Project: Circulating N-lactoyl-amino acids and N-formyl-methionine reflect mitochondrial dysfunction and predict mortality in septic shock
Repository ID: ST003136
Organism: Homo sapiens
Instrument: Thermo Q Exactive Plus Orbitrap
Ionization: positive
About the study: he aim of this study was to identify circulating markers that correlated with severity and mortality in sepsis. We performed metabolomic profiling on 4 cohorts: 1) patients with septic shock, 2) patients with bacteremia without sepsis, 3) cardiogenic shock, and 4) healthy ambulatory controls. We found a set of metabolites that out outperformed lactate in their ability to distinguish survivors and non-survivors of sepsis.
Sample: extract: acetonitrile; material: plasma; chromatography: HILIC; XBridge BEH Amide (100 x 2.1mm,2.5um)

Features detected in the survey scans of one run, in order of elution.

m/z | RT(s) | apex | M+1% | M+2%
887.563 | 126 | 3.5e4 | - | -
101.060 | 126 | 3.4e4 | - | -
261.065 | 127 | 3.5e5 | 10 | -
410.326 | 127 | 1.6e5 | - | -
902.816 | 127 | 1.3e5 | - | -
239.048 | 127 | 9.2e4 | - | -
411.094 | 127 | 5.9e4 | - | -
386.075 | 127 | 5.7e4 | - | -
140.871 | 127 | 5.1e4 | - | -
289.097 | 127 | 4.7e4 | - | -
195.113 | 127 | 4.2e4 | - | -
303.170 | 127 | 4.2e4 | - | -
226.107 | 127 | 3.3e4 | - | -
205.086 | 129 | 6.9e4 | - | -
170.081 | 129 | 5.4e4 | - | -
200.128 | 129 | 4.4e4 | - | -
167.082 | 129 | 4.3e4 | - | -
75.055 | 130 | 2.2e5 | - | -
603.534 | 130 | 3.8e4 | - | -
104.071 | 131 | 6.4e5 | - | -
116.071 | 131 | 5.8e5 | 7 | -
123.047 | 131 | 1.2e5 | - | -
385.083 | 131 | 8.9e4 | - | -
250.093 | 131 | 8.4e4 | - | -
97.040 | 131 | 7.2e4 | - | -
170.100 | 131 | 6.1e4 | - | -
341.252 | 131 | 5.9e4 | - | -
184.119 | 131 | 5.6e4 | - | -
303.134 | 131 | 5.3e4 | - | -
209.117 | 131 | 5.3e4 | - | -
225.061 | 131 | 5.2e4 | - | -
780.455 | 131 | 5.1e4 | - | -
411.330 | 131 | 4.7e4 | - | -
880.590 | 131 | 4.4e4 | - | -
135.047 | 131 | 4.1e4 | - | -
105.037 | 131 | 3.9e4 | - | -
478.197 | 131 | 3.6e4 | - | -
239.139 | 131 | 3.5e4 | - | -
496.302 | 132 | 1.4e5 | - | -
307.202 | 132 | 1.1e5 | - | -
211.108 | 132 | 7.1e4 | - | -
142.869 | 132 | 4.9e4 | - | -
87.044 | 132 | 3.9e4 | - | -
428.039 | 132 | 3.9e4 | - | -
291.120 | 132 | 3.5e4 | - | -
167.074 | 133 | 3.1e5 | 11 | -
194.104 | 133 | 2.6e5 | - | -
175.050 | 133 | 2.1e5 | - | -
124.897 | 133 | 2.1e5 | - | -
126.895 | 133 | 2.0e5 | - | -
164.074 | 133 | 1.8e5 | - | -
251.128 | 133 | 1.5e5 | - | -
496.310 | 133 | 1.3e5 | - | -
128.071 | 133 | 1.2e5 | - | -
438.298 | 133 | 6.9e4 | - | -
169.170 | 133 | 6.7e4 | - | -
570.356 | 133 | 6.6e4 | - | -
904.829 | 133 | 5.6e4 | - | -
149.063 | 133 | 5.5e4 | - | -
331.267 | 133 | 5.1e4 | - | -
659.291 | 133 | 4.8e4 | - | -
548.372 | 133 | 4.1e4 | - | -
159.113 | 133 | 4.0e4 | - | -
600.281 | 133 | 3.9e4 | - | -
99.044 | 133 | 3.9e4 | - | -
852.560 | 133 | 3.6e4 | - | -
333.144 | 133 | 3.4e4 | - | -
177.066 | 135 | 6.1e5 | 9 | -
130.159 | 135 | 5.3e5 | 10 | -
511.359 | 135 | 8.5e4 | - | -
243.134 | 135 | 6.2e4 | - | -
116.107 | 135 | 5.2e4 | - | -
154.063 | 135 | 5.2e4 | - | -
493.364 | 135 | 4.1e4 | - | -
508.340 | 135 | 3.8e4 | - | -
285.181 | 135 | 3.5e4 | - | -
169.097 | 136 | 6.5e5 | - | -
384.079 | 136 | 5.8e5 | - | -
546.354 | 136 | 3.8e5 | 29 | -
494.324 | 136 | 3.0e5 | - | -
176.058 | 136 | 9.5e4 | - | -
318.254 | 136 | 5.9e4 | - | -
478.330 | 136 | 5.8e4 | - | -
622.228 | 136 | 5.7e4 | - | -
412.306 | 136 | 5.4e4 | - | -
141.066 | 136 | 5.3e4 | - | -
466.025 | 136 | 5.3e4 | - | -
127.050 | 136 | 5.2e4 | - | -
153.059 | 136 | 4.5e4 | - | -
567.325 | 136 | 4.2e4 | - | -
131.090 | 136 | 3.9e4 | - | -
108.044 | 136 | 3.6e4 | - | -
187.126 | 136 | 3.4e4 | - | -
317.150 | 136 | 3.4e4 | - | -
521.343 | 137 | 9.2e5 | - | -
328.248 | 137 | 5.7e5 | 20 | -
508.376 | 137 | 1.4e5 | 30 | -
658.287 | 137 | 1.3e5 | - | -
486.123 | 137 | 1.3e5 | - | -
574.317 | 137 | 8.6e4 | - | -
506.359 | 137 | 6.7e4 | - | -
620.230 | 137 | 6.6e4 | - | -
483.364 | 137 | 5.1e4 | - | -
153.072 | 137 | 4.0e4 | - | -
510.393 | 137 | 4.0e4 | - | -
469.312 | 137 | 3.9e4 | - | -
484.312 | 137 | 3.8e4 | - | -
472.033 | 137 | 3.6e4 | 76 | -
358.143 | 137 | 3.5e4 | - | -
450.051 | 138 | 3.3e5 | 17 | 10
483.328 | 138 | 9.9e4 | - | -
560.311 | 138 | 4.7e4 | - | -
124.083 | 138 | 4.0e4 | - | -
564.306 | 138 | 3.4e4 | - | -
241.093 | 140 | 7.3e5 | 9 | -
542.323 | 140 | 5.7e5 | 27 | -
130.086 | 140 | 5.1e5 | - | -
136.039 | 140 | 2.9e5 | - | -
154.050 | 140 | 2.1e5 | - | -
371.138 | 140 | 5.7e4 | - | -
94.065 | 140 | 5.5e4 | - | -
339.133 | 140 | 5.0e4 | - | -
147.003 | 140 | 4.9e4 | - | -
141.102 | 140 | 4.4e4 | - | -
246.181 | 140 | 4.2e4 | - | -
242.077 | 140 | 3.8e4 | - | -
991.672 | 140 | 3.5e4 | - | -
478.293 | 141 | 3.1e5 | 27 | -
259.177 | 141 | 2.3e5 | - | -
554.393 | 141 | 1.9e5 | 32 | -
127.087 | 141 | 1.9e5 | - | -
480.309 | 141 | 1.8e5 | 33 | -
313.085 | 141 | 1.7e5 | - | -
311.070 | 141 | 1.5e5 | - | -
496.378 | 141 | 1.5e5 | 28 | -
468.308 | 141 | 1.5e5 | - | -
235.080 | 141 | 1.4e5 | - | -
386.290 | 141 | 1.4e5 | - | -
238.107 | 141 | 9.6e4 | - | -
558.295 | 141 | 8.9e4 | - | -
123.092 | 141 | 6.5e4 | - | -
483.989 | 141 | 4.6e4 | - | -
177.112 | 141 | 4.5e4 | - | -
547.037 | 141 | 3.7e4 | - | -
99.092 | 141 | 3.7e4 | - | -
448.306 | 142 | 1.1e6 | 30 | -
534.295 | 142 | 6.3e5 | 26 | 8
160.097 | 142 | 4.8e5 | 9 | -
526.293 | 142 | 4.1e5 | 31 | -
502.292 | 142 | 3.7e5 | 24 | -
482.324 | 142 | 3.4e5 | - | -
175.047 | 142 | 3.4e5 | 7 | -
454.293 | 142 | 3.0e5 | 24 | -
269.059 | 142 | 2.2e5 | 14 | -
338.232 | 142 | 2.2e5 | 18 | -
104.107 | 142 | 1.9e5 | - | -
151.061 | 142 | 1.7e5 | - | -
482.360 | 142 | 1.6e5 | - | -
263.075 | 142 | 1.5e5 | - | -
104.992 | 142 | 1.5e5 | - | -
194.081 | 142 | 1.4e5 | - | -
162.055 | 142 | 1.4e5 | - | -
124.076 | 142 | 1.2e5 | - | -
81.045 | 142 | 1.2e5 | - | -
178.086 | 142 | 1.1e5 | - | -
335.067 | 142 | 9.4e4 | - | -
224.067 | 142 | 8.0e4 | - | -
388.306 | 142 | 7.9e4 | - | -
274.183 | 142 | 7.4e4 | - | -
235.174 | 142 | 6.4e4 | - | -
218.150 | 142 | 5.8e4 | - | -
548.275 | 142 | 5.6e4 | - | -
147.076 | 142 | 5.5e4 | - | -
143.082 | 142 | 5.1e4 | - | -
488.984 | 142 | 4.6e4 | - | -
542.042 | 142 | 3.9e4 | - | -
965.620 | 142 | 3.7e4 | - | -
528.338 | 142 | 3.7e4 | - | -
191.022 | 142 | 3.4e4 | - | -
168.113 | 143 | 1.2e5 | - | -
328.186 | 143 | 1.1e5 | - | -
176.071 | 143 | 6.7e4 | - | -
279.170 | 143 | 6.5e4 | - | -
786.453 | 143 | 5.2e4 | - | -
106.086 | 143 | 4.3e4 | - | -
603.299 | 143 | 4.2e4 | - | -
217.107 | 143 | 4.1e4 | - | -
360.101 | 143 | 3.9e4 | - | -
576.280 | 143 | 3.8e4 | - | -
414.054 | 143 | 3.5e4 | - | -
292.025 | 143 | 3.4e4 | - | -
470.288 | 145 | 3.0e5 | - | -
148.097 | 145 | 1.3e5 | - | -
333.051 | 145 | 1.2e5 | - | -
134.081 | 145 | 1.0e5 | - | -
251.077 | 145 | 9.7e4 | - | -
137.046 | 145 | 9.6e4 | - | -
270.043 | 145 | 8.9e4 | - | -
157.097 | 145 | 6.3e4 | - | -
504.307 | 145 | 5.6e4 | - | -
